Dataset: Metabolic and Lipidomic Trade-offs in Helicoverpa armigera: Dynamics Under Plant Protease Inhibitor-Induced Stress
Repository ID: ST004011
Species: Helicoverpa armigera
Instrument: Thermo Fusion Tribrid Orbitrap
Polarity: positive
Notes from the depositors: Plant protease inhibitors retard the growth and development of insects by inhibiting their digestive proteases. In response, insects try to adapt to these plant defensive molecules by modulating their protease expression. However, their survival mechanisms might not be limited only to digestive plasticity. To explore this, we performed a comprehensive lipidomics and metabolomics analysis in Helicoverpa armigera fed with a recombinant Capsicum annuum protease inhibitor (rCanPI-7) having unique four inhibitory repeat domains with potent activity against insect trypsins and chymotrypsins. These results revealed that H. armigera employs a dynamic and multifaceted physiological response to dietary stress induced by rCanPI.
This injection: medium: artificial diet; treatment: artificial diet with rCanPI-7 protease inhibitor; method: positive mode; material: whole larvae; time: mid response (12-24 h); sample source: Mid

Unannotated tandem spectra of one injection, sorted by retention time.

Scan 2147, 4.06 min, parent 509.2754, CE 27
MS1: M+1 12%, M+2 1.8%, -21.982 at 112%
<pre>
360.1843 ... 1
361.1854 ... 1
453.2146 ... 1
509.2750 ... 100
</pre>

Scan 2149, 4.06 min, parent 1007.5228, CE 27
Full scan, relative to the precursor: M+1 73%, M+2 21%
<pre>
104.1063 ... 3
184.0719 ... 12
407.2417 ... 4
523.2422 ... 100
581.0485 ... 3
</pre>

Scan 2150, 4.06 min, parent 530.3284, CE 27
<pre>
111.0800 ... 5
127.0747 ... 3
133.1005 ... 100
147.0796 ... 3
149.0953 ... 22
153.0901 ... 9
171.1006 ... 24
189.1110 ... 19
</pre>

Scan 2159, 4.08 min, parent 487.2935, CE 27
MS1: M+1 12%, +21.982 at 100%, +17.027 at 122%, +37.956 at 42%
<pre>
91.0539 ... 7
133.1005 ... 100
134.1038 ... 67
135.1070 ... 15
147.0795 ... 3
149.0952 ... 7
150.0985 ... 4
153.0901 ... 4
221.0795 ... 4
319.1077 ... 7
375.1697 ... 30
</pre>

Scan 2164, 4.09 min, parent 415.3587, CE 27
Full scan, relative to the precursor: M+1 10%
<pre>
85.0280 ... 84
86.0314 ... 17
144.1008 ... 3
254.2544 ... 4
337.3553 ... 5
356.2850 ... 13
415.3584 ... 100
</pre>

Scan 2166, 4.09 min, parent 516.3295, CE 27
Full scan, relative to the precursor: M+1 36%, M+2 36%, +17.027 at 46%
<pre>
111.0798 ... 8
127.0745 ... 4
133.1005 ... 100
147.0795 ... 5
148.8359 ... 3
148.8470 ... 5
149.0953 ... 27
153.0903 ... 10
171.1006 ... 26
189.1111 ... 18
</pre>

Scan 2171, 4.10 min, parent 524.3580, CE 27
<pre>
86.0961 ... 4
104.1065 ... 30
105.1098 ... 9
167.9789 ... 6
184.0722 ... 100
185.0758 ... 37
186.0765 ... 27
339.2874 ... 13
463.2170 ... 13
506.3481 ... 10
524.3588 ... 14
</pre>

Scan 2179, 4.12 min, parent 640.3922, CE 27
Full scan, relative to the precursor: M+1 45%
<pre>
111.0912 ... 28
156.1122 ... 100
</pre>

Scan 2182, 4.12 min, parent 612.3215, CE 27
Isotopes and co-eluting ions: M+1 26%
<pre>
86.0958 ... 8
104.1065 ... 44
128.0810 ... 4
146.9809 ... 23
148.8346 ... 4
148.8435 ... 10
197.0768 ... 4
203.2305 ... 4
234.2557 ... 4
339.2877 ... 11
485.2608 ... 100
544.3345 ... 48
564.2804 ... 4
565.3950 ... 4
</pre>

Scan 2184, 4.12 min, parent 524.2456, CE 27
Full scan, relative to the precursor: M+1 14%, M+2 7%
<pre>
86.0960 ... 3
104.1064 ... 26
105.1098 ... 8
167.9787 ... 5
184.0721 ... 100
185.0757 ... 38
186.0764 ... 27
339.2870 ... 18
463.2166 ... 18
506.3475 ... 10
524.2458 ... 31
</pre>

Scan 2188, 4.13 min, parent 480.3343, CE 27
<pre>
308.2925 ... 4
339.2870 ... 100
451.2953 ... 12
480.3342 ... 31
</pre>

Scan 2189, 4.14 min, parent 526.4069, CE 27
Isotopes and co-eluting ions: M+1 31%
<pre>
89.0593 ... 26
133.0852 ... 32
169.0848 ... 2
177.1110 ... 8
197.0797 ... 4
256.2618 ... 77
297.1683 ... 6
327.1989 ... 14
341.3030 ... 4
526.4069 ... 100
</pre>

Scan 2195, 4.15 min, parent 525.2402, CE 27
<pre>
104.1064 ... 29
105.1096 ... 11
124.8803 ... 5
167.9784 ... 8
184.0721 ... 92
185.0757 ... 49
186.0764 ... 44
187.0800 ... 13
339.2881 ... 5
340.2906 ... 37
388.8592 ... 5
464.2206 ... 37
507.3509 ... 10
525.2383 ... 100
</pre>

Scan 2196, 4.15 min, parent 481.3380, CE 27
<pre>
309.2961 ... 3
339.2870 ... 11
340.2903 ... 100
452.2984 ... 13
481.3374 ... 47
</pre>

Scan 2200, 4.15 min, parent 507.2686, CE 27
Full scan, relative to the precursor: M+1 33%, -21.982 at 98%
<pre>
359.1807 ... 2
507.2685 ... 100
</pre>

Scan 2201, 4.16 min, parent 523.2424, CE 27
<pre>
104.1064 ... 22
105.1098 ... 5
184.0721 ... 100
185.0756 ... 24
505.3450 ... 7
523.2421 ... 16
</pre>

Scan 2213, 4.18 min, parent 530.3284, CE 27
<pre>
85.0644 ... 3
111.0799 ... 5
127.0747 ... 3
133.1004 ... 100
149.0952 ... 23
153.0900 ... 9
171.1005 ... 23
189.1109 ... 19
</pre>

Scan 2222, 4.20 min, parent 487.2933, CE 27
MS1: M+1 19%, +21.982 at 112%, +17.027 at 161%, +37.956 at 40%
<pre>
90.9759 ... 3
91.0539 ... 8
133.1004 ... 100
134.1038 ... 72
135.1072 ... 15
149.0954 ... 5
153.0898 ... 4
172.1034 ... 3
220.9333 ... 4
221.0792 ... 5
319.1072 ... 12
375.1694 ... 42
431.2324 ... 5
</pre>

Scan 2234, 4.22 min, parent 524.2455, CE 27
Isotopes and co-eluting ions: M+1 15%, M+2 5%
<pre>
86.0961 ... 3
104.1065 ... 26
105.1098 ... 8
167.9786 ... 6
184.0722 ... 100
185.0757 ... 40
186.0766 ... 26
339.2871 ... 20
463.2169 ... 18
506.3477 ... 10
524.2469 ... 21
</pre>

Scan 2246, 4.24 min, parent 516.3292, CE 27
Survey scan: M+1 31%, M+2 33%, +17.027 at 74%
<pre>
109.0640 ... 3
111.0798 ... 5
127.0748 ... 5
133.1004 ... 100
147.0796 ... 4
148.8324 ... 5
148.8443 ... 5
148.8531 ... 4
149.0954 ... 25
153.0900 ... 12
171.1003 ... 28
186.8638 ... 3
189.1108 ... 27
</pre>

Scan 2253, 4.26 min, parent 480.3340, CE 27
<pre>
308.2925 ... 3
339.2871 ... 100
451.2956 ... 5
480.3344 ... 15
</pre>

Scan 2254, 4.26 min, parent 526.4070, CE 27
<pre>
89.0593 ... 77
133.0852 ... 100
177.1111 ... 29
221.1369 ... 5
239.1470 ... 6
256.2618 ... 50
283.1728 ... 6
297.1681 ... 5
327.1993 ... 42
341.3028 ... 6
526.4067 ... 63
</pre>

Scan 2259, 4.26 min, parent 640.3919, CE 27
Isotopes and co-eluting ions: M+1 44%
<pre>
111.0913 ... 27
118.0870 ... 3
156.1122 ... 100
256.0919 ... 3
277.2148 ... 6
288.9185 ... 4
293.2093 ... 6
405.7189 ... 3
406.9227 ... 4
474.0618 ... 4
519.7026 ... 4
</pre>

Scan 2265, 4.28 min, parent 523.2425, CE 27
<pre>
104.1065 ... 22
105.1098 ... 5
184.0722 ... 100
185.0756 ... 23
505.3450 ... 7
523.2420 ... 4
</pre>

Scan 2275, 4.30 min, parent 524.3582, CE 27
<pre>
86.0960 ... 3
104.1065 ... 26
105.1098 ... 9
167.9788 ... 4
184.0722 ... 100
185.0757 ... 40
186.0766 ... 25
339.2871 ... 15
463.2168 ... 13
506.3475 ... 9
524.3583 ... 13
</pre>

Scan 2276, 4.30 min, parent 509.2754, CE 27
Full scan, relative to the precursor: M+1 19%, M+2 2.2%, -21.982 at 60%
<pre>
360.1833 ... 1
361.1859 ... 1
453.2133 ... 2
509.2754 ... 100
</pre>

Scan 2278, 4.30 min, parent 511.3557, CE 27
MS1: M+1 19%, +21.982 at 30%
<pre>
86.0958 ... 3
89.0592 ... 5
104.1065 ... 43
105.1098 ... 11
133.0853 ... 3
184.0722 ... 100
185.0757 ... 25
256.2340 ... 5
493.3449 ... 13
511.3557 ... 17
</pre>

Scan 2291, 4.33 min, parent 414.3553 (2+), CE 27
<pre>
85.0280 ... 31
99.0800 ... 1
144.1011 ... 1
173.4958 ... 1
173.5044 ... 2
220.9333 ... 1
253.2508 ... 2
278.8908 ... 1
288.9194 ... 1
355.2817 ... 12
383.2870 ... 1
407.8871 ... 1
414.3553 ... 100
618.0248 ... 1
</pre>

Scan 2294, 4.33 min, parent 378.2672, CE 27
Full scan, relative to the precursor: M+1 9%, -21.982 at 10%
<pre>
148.8295 ... 8
148.8405 ... 9
148.8506 ... 9
148.8615 ... 9
154.9663 ... 5
221.0200 ... 5
233.9827 ... 5
276.8306 ... 5
378.2670 ... 100
</pre>

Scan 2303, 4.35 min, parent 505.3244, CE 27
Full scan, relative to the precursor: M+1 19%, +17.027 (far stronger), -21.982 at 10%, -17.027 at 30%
<pre>
133.1005 ... 4
319.1076 ... 5
320.1107 ... 7
375.1695 ... 40
376.1730 ... 100
431.2324 ... 12
432.2351 ... 62
488.2979 ... 25
</pre>

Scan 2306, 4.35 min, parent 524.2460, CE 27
<pre>
86.0959 ... 4
104.1065 ... 26
105.1098 ... 10
167.9786 ... 6
184.0722 ... 100
185.0758 ... 35
186.0765 ... 26
339.2870 ... 22
463.2167 ... 16
506.3484 ... 9
</pre>

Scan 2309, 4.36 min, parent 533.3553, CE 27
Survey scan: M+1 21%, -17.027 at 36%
<pre>
89.0593 ... 40
102.0672 ... 13
104.1066 ... 14
133.0851 ... 36
133.1009 ... 14
134.1038 ... 12
146.9810 ... 11
375.1690 ... 32
376.1729 ... 100
431.2325 ... 17
432.2357 ... 92
473.2604 ... 10
474.2647 ... 36
488.2975 ... 50
</pre>

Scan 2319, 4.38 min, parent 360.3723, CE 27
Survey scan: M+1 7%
<pre>
106.0858 ... 1
342.3619 ... 3
360.3719 ... 100
</pre>

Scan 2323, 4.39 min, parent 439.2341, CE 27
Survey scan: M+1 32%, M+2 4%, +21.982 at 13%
<pre>
89.0593 ... 8
133.0852 ... 10
134.0884 ... 4
239.1474 ... 4
240.1504 ... 4
319.1923 ... 100
337.2027 ... 48
393.2277 ... 5
</pre>

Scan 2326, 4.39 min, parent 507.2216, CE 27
<pre>
198.9878 ... 14
273.1078 ... 15
359.1806 ... 100
387.1794 ... 36
461.2159 ... 19
</pre>

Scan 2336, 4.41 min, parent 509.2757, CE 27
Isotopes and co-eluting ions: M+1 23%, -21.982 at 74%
<pre>
190.1812 ... 1
361.1852 ... 1
407.1408 ... 1
453.2159 ... 2
509.2753 ... 100
</pre>

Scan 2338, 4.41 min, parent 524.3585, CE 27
<pre>
86.0958 ... 3
104.1064 ... 28
105.1098 ... 9
167.9786 ... 5
184.0721 ... 100
185.0757 ... 29
186.0762 ... 20
339.2874 ... 17
463.2167 ... 14
506.3482 ... 9
524.3588 ... 12
</pre>

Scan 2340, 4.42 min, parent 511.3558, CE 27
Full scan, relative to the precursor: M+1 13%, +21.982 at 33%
<pre>
89.0593 ... 10
104.1064 ... 38
105.1098 ... 9
133.0852 ... 10
133.1003 ... 3
177.1105 ... 4
184.0721 ... 100
185.0757 ... 24
256.2337 ... 5
328.2907 ... 3
493.3450 ... 10
511.3549 ... 16
</pre>

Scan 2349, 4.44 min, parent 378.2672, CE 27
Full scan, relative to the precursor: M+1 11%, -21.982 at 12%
<pre>
77.9053 ... 5
91.1220 ... 6
93.0672 ... 6
133.0854 ... 8
182.9183 ... 6
189.9136 ... 5
255.2301 ... 9
321.0719 ... 7
378.2668 ... 100
</pre>

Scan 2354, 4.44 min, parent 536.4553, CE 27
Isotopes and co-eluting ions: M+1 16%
<pre>
104.1063 ... 2
184.0721 ... 27
219.1727 ... 4
220.1763 ... 6
221.1798 ... 2
247.2405 ... 2
256.2617 ... 14
257.2651 ... 20
258.2683 ... 9
265.2511 ... 3
305.2082 ... 1
339.2859 ... 3
518.3553 ... 1
536.4548 ... 100
</pre>

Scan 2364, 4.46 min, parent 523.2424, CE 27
<pre>
86.0960 ... 3
104.1065 ... 31
105.1097 ... 7
184.0722 ... 100
185.0756 ... 23
505.3449 ... 8
523.2422 ... 5
</pre>

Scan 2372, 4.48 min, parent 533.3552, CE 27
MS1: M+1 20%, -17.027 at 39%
<pre>
89.0593 ... 44
102.0670 ... 13
104.1062 ... 12
133.0850 ... 44
133.1001 ... 17
177.1110 ... 13
257.0411 ... 10
339.9761 ... 10
375.1705 ... 55
376.1725 ... 100
431.2293 ... 18
432.2354 ... 90
474.2649 ... 20
488.2970 ... 49
</pre>

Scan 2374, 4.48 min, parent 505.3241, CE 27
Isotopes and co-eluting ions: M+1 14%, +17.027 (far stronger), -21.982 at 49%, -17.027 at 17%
<pre>
148.8264 ... 3
148.8368 ... 5
148.8478 ... 7
148.8575 ... 3
319.1077 ... 5
320.1106 ... 6
375.1698 ... 42
375.1964 ... 4
376.1729 ... 100
431.2314 ... 12
432.2350 ... 73
488.2981 ... 25
</pre>

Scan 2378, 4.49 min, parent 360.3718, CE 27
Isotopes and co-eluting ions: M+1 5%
<pre>
88.0751 ... 1
106.0859 ... 1
342.3615 ... 3
360.3719 ... 100
</pre>

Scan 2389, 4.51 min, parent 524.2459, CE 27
<pre>
104.1065 ... 16
105.1098 ... 7
167.9787 ... 5
184.0722 ... 100
185.0758 ... 20
186.0765 ... 14
339.2874 ... 19
463.2167 ... 15
506.3484 ... 8
</pre>

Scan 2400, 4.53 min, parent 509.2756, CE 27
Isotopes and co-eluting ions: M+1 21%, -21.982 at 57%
<pre>
360.1838 ... 1
361.1863 ... 2
406.8865 ... 1
406.9243 ... 1
453.2141 ... 2
509.2755 ... 100
</pre>

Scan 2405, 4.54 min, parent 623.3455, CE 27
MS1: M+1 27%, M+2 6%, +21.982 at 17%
<pre>
159.0572 ... 5
183.0402 ... 4
184.0958 ... 7
243.1142 ... 5
261.1251 ... 54
359.1020 ... 9
525.3687 ... 100
</pre>

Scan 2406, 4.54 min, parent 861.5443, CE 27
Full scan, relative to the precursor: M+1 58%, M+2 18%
<pre>
148.8495 ... 3
377.2653 ... 5
507.2684 ... 100
</pre>

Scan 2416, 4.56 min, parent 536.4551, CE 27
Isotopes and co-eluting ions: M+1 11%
<pre>
86.0960 ... 2
104.1064 ... 16
184.0721 ... 48
219.1732 ... 4
220.1766 ... 5
221.1798 ... 2
247.2401 ... 3
256.2617 ... 12
257.2654 ... 18
258.2687 ... 9
265.2505 ... 4
339.2876 ... 3
518.3565 ... 4
536.4548 ... 100
</pre>

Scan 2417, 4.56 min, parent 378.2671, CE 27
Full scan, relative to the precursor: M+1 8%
<pre>
89.0593 ... 5
104.9181 ... 3
114.0607 ... 3
119.0910 ... 3
123.0814 ... 3
133.0852 ... 3
255.2302 ... 65
300.3277 ... 3
378.2673 ... 100
</pre>

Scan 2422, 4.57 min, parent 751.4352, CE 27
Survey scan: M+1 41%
<pre>
148.8241 ... 1
148.8353 ... 1
148.8455 ... 2
148.8566 ... 1
200.0668 ... 1
328.8308 ... 3
368.4176 ... 1
429.9142 ... 1
453.2157 ... 1
479.5469 ... 1
601.0153 ... 1
661.4012 ... 1
734.3357 ... 1
751.4345 ... 100
</pre>

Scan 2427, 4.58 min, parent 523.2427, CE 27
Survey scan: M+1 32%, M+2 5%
<pre>
104.1065 ... 34
105.1098 ... 8
184.0721 ... 100
185.0757 ... 23
505.3452 ... 10
523.2427 ... 8
</pre>

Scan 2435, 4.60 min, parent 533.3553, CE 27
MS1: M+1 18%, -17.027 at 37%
<pre>
89.0593 ... 60
133.0852 ... 40
133.1003 ... 14
234.7300 ... 10
270.1909 ... 10
375.1700 ... 58
376.1726 ... 100
407.4408 ... 12
409.4320 ... 9
431.2323 ... 16
432.2349 ... 90
474.2656 ... 19
488.2974 ... 46
533.3506 ... 28
</pre>

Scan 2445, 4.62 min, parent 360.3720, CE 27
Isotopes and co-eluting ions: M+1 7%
<pre>
88.0750 ... 1
106.0857 ... 1
342.3615 ... 3
360.3720 ... 100
</pre>

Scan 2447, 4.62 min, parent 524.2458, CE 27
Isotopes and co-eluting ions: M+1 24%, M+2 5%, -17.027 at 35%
<pre>
104.1065 ... 14
167.9791 ... 3
184.0722 ... 100
185.0759 ... 14
186.0766 ... 10
339.2874 ... 16
463.2165 ... 11
506.3503 ... 6
524.2442 ... 7
</pre>

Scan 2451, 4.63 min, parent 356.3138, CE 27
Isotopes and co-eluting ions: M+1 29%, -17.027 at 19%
<pre>
81.0695 ... 56
90.9762 ... 69
95.0849 ... 39
97.1005 ... 34
128.0698 ... 37
133.0849 ... 27
133.0995 ... 31
134.1038 ... 31
142.0019 ... 28
204.8597 ... 28
220.9329 ... 100
237.1099 ... 61
246.2282 ... 40
280.9261 ... 29
</pre>

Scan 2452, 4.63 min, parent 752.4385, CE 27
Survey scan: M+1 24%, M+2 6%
<pre>
105.8906 ... 2
168.8526 ... 2
275.9366 ... 2
305.7101 ... 2
402.4922 ... 2
752.4380 ... 100
</pre>

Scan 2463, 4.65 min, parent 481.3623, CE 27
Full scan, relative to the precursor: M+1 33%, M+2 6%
<pre>
121.0143 ... 1
176.9568 ... 1
339.2868 ... 2
340.2903 ... 23
355.2218 ... 2
443.4797 ... 1
481.3624 ... 100
</pre>

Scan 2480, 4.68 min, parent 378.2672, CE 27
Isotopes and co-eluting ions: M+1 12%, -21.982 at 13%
<pre>
89.0591 ... 13
116.0699 ... 30
165.8354 ... 6
231.8044 ... 5
255.2300 ... 64
255.8865 ... 6
337.2321 ... 9
378.2668 ... 100
</pre>

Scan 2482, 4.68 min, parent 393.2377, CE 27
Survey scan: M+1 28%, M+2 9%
<pre>
93.9692 ... 8
146.1000 ... 6
147.9047 ... 5
173.7901 ... 7
206.2293 ... 6
232.8759 ... 5
367.0843 ... 6
376.2570 ... 100
</pre>

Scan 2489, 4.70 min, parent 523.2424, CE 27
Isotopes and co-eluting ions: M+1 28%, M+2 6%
<pre>
86.0958 ... 3
104.1065 ... 31
105.1097 ... 6
184.0721 ... 100
185.0756 ... 24
505.3453 ... 9
523.2421 ... 20
</pre>

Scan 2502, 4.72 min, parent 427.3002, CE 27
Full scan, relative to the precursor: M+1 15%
<pre>
83.8751 ... 1
85.0280 ... 12
86.0312 ... 3
148.8322 ... 3
148.8439 ... 2
148.8540 ... 2
148.8648 ... 1
164.9196 ... 2
244.8696 ... 2
263.2162 ... 1
342.1762 ... 2
368.2852 ... 2
388.9855 ... 1
427.3002 ... 100
</pre>

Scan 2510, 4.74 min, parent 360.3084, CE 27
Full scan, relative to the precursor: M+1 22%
<pre>
85.1145 ... 30
90.1263 ... 40
106.0854 ... 44
122.9168 ... 34
126.0838 ... 35
185.1165 ... 39
202.8383 ... 31
203.1263 ... 86
243.0599 ... 34
342.3616 ... 100
</pre>

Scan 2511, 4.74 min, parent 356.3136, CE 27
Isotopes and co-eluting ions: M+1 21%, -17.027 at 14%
<pre>
81.0693 ... 5
83.9607 ... 4
89.0592 ... 4
90.9761 ... 12
95.0850 ... 5
96.0882 ... 5
97.1005 ... 5
98.8652 ... 4
124.1192 ... 5
220.9331 ... 13
256.8770 ... 5
264.2386 ... 7
338.3387 ... 9
339.3430 ... 100
</pre>

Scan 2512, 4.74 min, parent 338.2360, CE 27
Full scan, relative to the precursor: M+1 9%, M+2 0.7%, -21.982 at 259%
<pre>
83.0849 ... 1
95.0849 ... 3
97.1005 ... 2
99.0798 ... 1
109.1004 ... 1
111.0797 ... 1
111.1161 ... 2
121.1003 ... 1
135.1160 ... 2
149.0587 ... 1
149.0951 ... 1
150.0986 ... 1
303.3032 ... 1
338.2360 ... 100
</pre>

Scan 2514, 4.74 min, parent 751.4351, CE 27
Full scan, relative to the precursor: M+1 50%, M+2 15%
<pre>
91.0639 ... 3
98.9363 ... 3
100.8595 ... 3
146.9807 ... 3
177.1736 ... 3
328.8319 ... 5
406.9530 ... 3
488.2791 ... 5
547.3522 ... 7
705.9899 ... 3
751.4343 ... 100
</pre>

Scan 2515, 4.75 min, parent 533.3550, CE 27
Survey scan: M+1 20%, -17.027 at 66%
<pre>
80.0537 ... 13
89.0591 ... 68
98.1000 ... 12
102.0667 ... 16
133.0852 ... 59
133.1001 ... 16
208.8113 ... 12
218.0975 ... 13
375.1700 ... 43
376.1722 ... 100
431.2313 ... 22
432.2356 ... 89
488.2980 ... 31
533.3484 ... 18
</pre>

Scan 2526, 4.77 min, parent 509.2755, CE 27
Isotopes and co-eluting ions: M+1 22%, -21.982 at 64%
<pre>
90.0932 ... 1
98.1078 ... 1
104.1061 ... 1
151.9886 ... 1
157.0718 ... 1
214.8629 ... 1
360.1836 ... 1
361.1853 ... 1
446.3741 ... 1
453.2137 ... 2
509.2752 ... 100
</pre>

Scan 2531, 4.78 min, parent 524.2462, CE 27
<pre>
184.0723 ... 100
</pre>

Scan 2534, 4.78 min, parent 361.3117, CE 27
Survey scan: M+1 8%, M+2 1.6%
<pre>
139.1103 ... 35
148.8214 ... 31
148.8340 ... 53
148.8451 ... 96
148.8544 ... 47
148.8664 ... 35
173.0127 ... 33
197.2345 ... 39
255.2303 ... 100
262.0004 ... 41
</pre>

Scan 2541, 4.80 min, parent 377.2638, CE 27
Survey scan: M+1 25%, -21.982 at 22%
<pre>
89.0590 ... 10
98.1052 ... 5
122.8829 ... 3
166.9839 ... 4
171.1933 ... 5
265.8422 ... 4
282.2763 ... 4
299.6937 ... 4
371.0646 ... 4
377.2635 ... 100
</pre>

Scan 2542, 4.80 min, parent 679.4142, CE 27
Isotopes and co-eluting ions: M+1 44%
<pre>
679.2767 ... 1
679.3046 ... 1
679.4139 ... 100
679.5229 ... 1
679.5504 ... 1
</pre>

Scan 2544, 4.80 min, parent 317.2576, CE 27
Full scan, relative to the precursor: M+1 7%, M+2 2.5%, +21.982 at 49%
<pre>
81.0695 ... 20
121.1005 ... 70
122.1038 ... 55
123.1070 ... 23
139.1109 ... 100
140.1143 ... 94
141.1177 ... 32
149.0952 ... 13
150.0984 ... 13
185.1162 ... 18
186.1194 ... 18
203.1264 ... 50
204.1298 ... 65
205.1321 ... 51
</pre>

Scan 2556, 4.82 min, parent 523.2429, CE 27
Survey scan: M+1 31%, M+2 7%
<pre>
86.0959 ... 4
104.1065 ... 22
105.1096 ... 4
184.0721 ... 100
185.0756 ... 24
505.3456 ... 7
523.2428 ... 20
</pre>

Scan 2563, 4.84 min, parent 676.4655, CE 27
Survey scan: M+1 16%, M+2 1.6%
<pre>
267.1209 ... 84
268.1245 ... 83
269.1265 ... 39
323.1831 ... 69
324.1864 ... 100
325.1891 ... 53
416.1757 ... 65
417.1784 ... 56
434.1862 ... 34
435.1886 ... 33
472.2388 ... 38
473.2408 ... 63
528.3012 ... 35
529.3035 ... 77
</pre>

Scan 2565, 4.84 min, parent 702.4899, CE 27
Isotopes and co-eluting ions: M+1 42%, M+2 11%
<pre>
89.0592 ... 88
133.0851 ... 100
177.1110 ... 26
184.0726 ... 17
226.9502 ... 10
267.1206 ... 47
323.1831 ... 40
415.1748 ... 23
433.1839 ... 13
471.2347 ... 28
489.2463 ... 12
503.3038 ... 12
527.3001 ... 18
661.2899 ... 12
</pre>

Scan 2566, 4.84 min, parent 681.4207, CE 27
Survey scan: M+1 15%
<pre>
148.8303 ... 1
148.8412 ... 1
148.8519 ... 1
495.2637 ... 1
496.2644 ... 2
551.3237 ... 1
552.3280 ... 3
608.3901 ... 3
664.4523 ... 2
681.4200 ... 100
</pre>

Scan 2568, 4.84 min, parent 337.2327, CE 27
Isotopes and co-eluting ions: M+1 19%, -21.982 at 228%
<pre>
149.0951 ... 1
337.2325 ... 100
</pre>

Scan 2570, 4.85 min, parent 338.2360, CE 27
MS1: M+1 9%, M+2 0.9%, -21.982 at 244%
<pre>
81.0693 ... 1
83.0850 ... 1
95.0849 ... 1
97.1005 ... 2
109.1004 ... 1
111.1159 ... 1
121.1004 ... 1
135.1161 ... 1
275.0089 ... 1
303.3024 ... 1
321.3131 ... 1
334.8405 ... 1
334.9062 ... 1
338.2360 ... 100
</pre>

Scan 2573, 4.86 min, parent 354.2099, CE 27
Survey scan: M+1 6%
<pre>
87.0440 ... 24
90.9763 ... 18
101.0954 ... 17
103.0748 ... 100
111.1167 ... 24
174.8542 ... 18
238.1144 ... 20
336.3250 ... 46
347.8165 ... 18
352.2549 ... 19
</pre>

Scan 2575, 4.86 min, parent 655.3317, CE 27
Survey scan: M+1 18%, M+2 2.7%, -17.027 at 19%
<pre>
259.1675 ... 12
525.1768 ... 7
526.1803 ... 21
581.2391 ... 15
582.2426 ... 100
638.3047 ... 60
</pre>

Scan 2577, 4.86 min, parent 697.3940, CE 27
<pre>
76.9171 ... 2
83.9171 ... 2
132.0722 ... 2
273.0833 ... 2
288.9196 ... 6
406.3313 ... 2
406.3649 ... 2
406.3977 ... 3
406.4250 ... 2
534.5708 ... 2
581.2394 ... 7
697.3907 ... 100
</pre>

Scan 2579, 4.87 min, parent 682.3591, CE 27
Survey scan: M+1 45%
<pre>
146.9808 ... 8
184.0721 ... 3
346.1864 ... 4
393.0826 ... 4
487.2768 ... 16
525.1763 ... 20
546.3489 ... 15
553.3293 ... 4
581.2388 ... 100
637.3008 ... 61
637.3605 ... 4
</pre>

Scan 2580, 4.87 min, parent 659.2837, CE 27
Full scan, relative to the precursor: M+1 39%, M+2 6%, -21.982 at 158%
<pre>
89.0593 ... 2
133.0852 ... 2
324.1878 ... 1
325.1888 ... 1
659.2831 ... 100
</pre>

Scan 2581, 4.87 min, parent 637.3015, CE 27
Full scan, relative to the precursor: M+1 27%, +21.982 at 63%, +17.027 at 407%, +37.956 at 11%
<pre>
337.0213 ... 8
393.0836 ... 13
469.1147 ... 8
525.1766 ... 52
581.2389 ... 100
637.3011 ... 14
</pre>

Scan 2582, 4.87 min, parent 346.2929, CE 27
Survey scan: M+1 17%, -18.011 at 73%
<pre>
80.9473 ... 38
114.9163 ... 35
136.8275 ... 41
148.8310 ... 45
148.8418 ... 100
148.8510 ... 55
148.8626 ... 40
192.8378 ... 36
237.9593 ... 36
263.7957 ... 34
298.3089 ... 58
</pre>

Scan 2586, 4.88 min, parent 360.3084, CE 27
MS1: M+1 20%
<pre>
76.9295 ... 36
82.9565 ... 34
185.1155 ... 39
203.1261 ... 100
237.7658 ... 47
259.1886 ... 44
274.9436 ... 35
</pre>

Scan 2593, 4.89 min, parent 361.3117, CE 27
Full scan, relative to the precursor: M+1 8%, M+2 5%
<pre>
187.8306 ... 87
200.0560 ... 89
231.9456 ... 97
255.2303 ... 100
268.1234 ... 79
</pre>

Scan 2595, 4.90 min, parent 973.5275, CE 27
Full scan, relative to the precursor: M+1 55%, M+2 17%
<pre>
337.2326 ... 100
659.2837 ... 21
</pre>

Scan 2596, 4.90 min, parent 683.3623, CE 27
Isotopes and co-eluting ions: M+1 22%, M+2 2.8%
<pre>
120.9712 ... 4
146.9804 ... 9
328.8325 ... 5
371.9270 ... 4
407.9356 ... 5
488.2816 ... 8
525.1795 ... 7
526.1807 ... 17
540.6638 ... 5
547.3530 ... 7
581.2394 ... 22
582.2423 ... 100
637.3004 ... 4
638.3043 ... 71
</pre>

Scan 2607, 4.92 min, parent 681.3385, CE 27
<pre>
496.2661 ... 63
552.3288 ... 100
608.3900 ... 87
</pre>
